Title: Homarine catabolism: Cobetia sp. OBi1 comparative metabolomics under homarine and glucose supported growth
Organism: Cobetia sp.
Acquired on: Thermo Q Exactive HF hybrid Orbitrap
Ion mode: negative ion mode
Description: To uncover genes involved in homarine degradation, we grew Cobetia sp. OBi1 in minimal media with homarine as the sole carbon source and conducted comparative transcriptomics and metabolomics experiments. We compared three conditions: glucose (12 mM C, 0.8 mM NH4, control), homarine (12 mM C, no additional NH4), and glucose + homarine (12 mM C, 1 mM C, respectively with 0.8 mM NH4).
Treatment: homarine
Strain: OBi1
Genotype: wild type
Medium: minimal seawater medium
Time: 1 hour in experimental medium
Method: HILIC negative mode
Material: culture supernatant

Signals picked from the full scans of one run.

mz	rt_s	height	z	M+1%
80.964	1026	9.5e5	-	-
90.970	1028	1.0e6	-	-
137.940	1028	8.0e5	-	-
109.040	1032	1.1e6	-	-
94.992	1036	6.0e5	-	-
135.944	1039	2.1e6	1	5
61.987	1040	3.4e6	-	-
90.970	1042	1.0e6	-	-
61.987	1046	3.1e6	-	-
61.987	1051	3.3e6	-	-
136.051	1056	5.3e5	-	-
122.035	1057	4.7e5	-	-
61.996	1059	7.9e5	-	-
204.989	1061	5.4e5	-	-
106.040	1062	5.1e6	1	5
109.040	1062	1.5e6	-	-
80.964	1062	1.0e6	-	-
145.051	1062	7.8e5	-	-
65.013	1062	7.6e5	-	-
92.024	1062	6.2e5	-	-
148.051	1062	6.2e5	-	-
131.036	1062	5.6e5	-	-
122.035	1062	4.9e5	-	-
120.056	1062	4.6e5	-	-
61.987	1064	3.5e6	-	-
68.013	1066	5.9e5	-	-
61.987	1073	3.8e6	-	-
61.987	1076	3.4e6	-	-
90.970	1076	1.0e6	-	-
83.024	1084	2.7e6	-	-
107.035	1084	2.5e6	-	-
109.040	1084	2.5e6	-	-
132.056	1084	1.3e6	-	-
145.051	1084	1.3e6	-	-
91.029	1084	1.2e6	-	-
68.013	1084	1.0e6	-	-
92.024	1084	8.7e5	-	-
136.051	1084	8.6e5	-	-
66.009	1084	7.9e5	-	-
82.029	1084	7.2e5	-	-
122.035	1084	6.8e5	-	-
134.035	1084	6.7e5	-	-
121.051	1084	5.4e5	-	-
107.024	1084	4.9e5	-	-
150.067	1084	4.9e5	-	-
65.997	1084	4.6e5	-	-
97.040	1084	4.6e5	-	-
159.067	1084	4.4e5	-	-
90.970	1086	1.0e6	-	-
74.993	1093	1.5e6	-	-
94.992	1094	7.9e5	-	-
311.169	1098	5.4e5	-	-
132.056	1108	9.3e5	-	-
65.013	1108	9.2e5	-	-
131.036	1108	4.5e5	-	-
90.970	1110	1.1e6	-	-
94.992	1110	7.4e5	-	-
92.024	1111	8.4e5	-	-
122.035	1111	6.2e5	-	-
137.940	1113	7.2e5	-	-
61.987	1114	3.1e6	-	-
61.996	1117	7.3e5	-	-
214.082	1117	4.5e5	-	-
135.944	1117	1.7e6	-	-
91.029	1120	1.0e6	-	-
120.056	1122	4.9e5	-	-
118.040	1122	4.5e5	-	-
157.051	1122	4.4e5	-	-
107.035	1123	1.9e6	-	-
145.051	1123	8.6e5	-	-
94.992	1123	7.5e5	-	-
148.051	1123	7.1e5	-	-
136.051	1123	6.6e5	-	-
122.035	1123	5.9e5	-	-
131.036	1123	5.6e5	-	-
163.062	1123	5.2e5	-	-
66.009	1123	5.0e5	-	-
134.035	1123	4.4e5	-	-
61.987	1126	3.3e6	-	-
107.035	1128	1.3e6	-	-
61.996	1132	6.6e5	-	-
61.987	1140	2.9e6	-	-
61.996	1143	7.2e5	-	-
107.035	1144	1.5e6	-	-
90.970	1144	1.0e6	-	-
94.992	1144	8.5e5	-	-
90.970	1148	1.1e6	-	-
61.996	1154	6.6e5	-	-
94.992	1158	9.1e5	-	-
74.993	1159	1.5e6	-	-
65.013	1161	8.2e5	-	-
90.970	1166	1.2e6	-	-
61.996	1166	6.6e5	-	-
107.035	1171	2.0e6	-	-
83.024	1171	2.0e6	-	-
148.051	1171	7.2e5	-	-
122.035	1171	5.9e5	-	-
131.036	1171	5.5e5	-	-
66.009	1171	5.2e5	-	-
61.987	1172	2.8e6	-	-
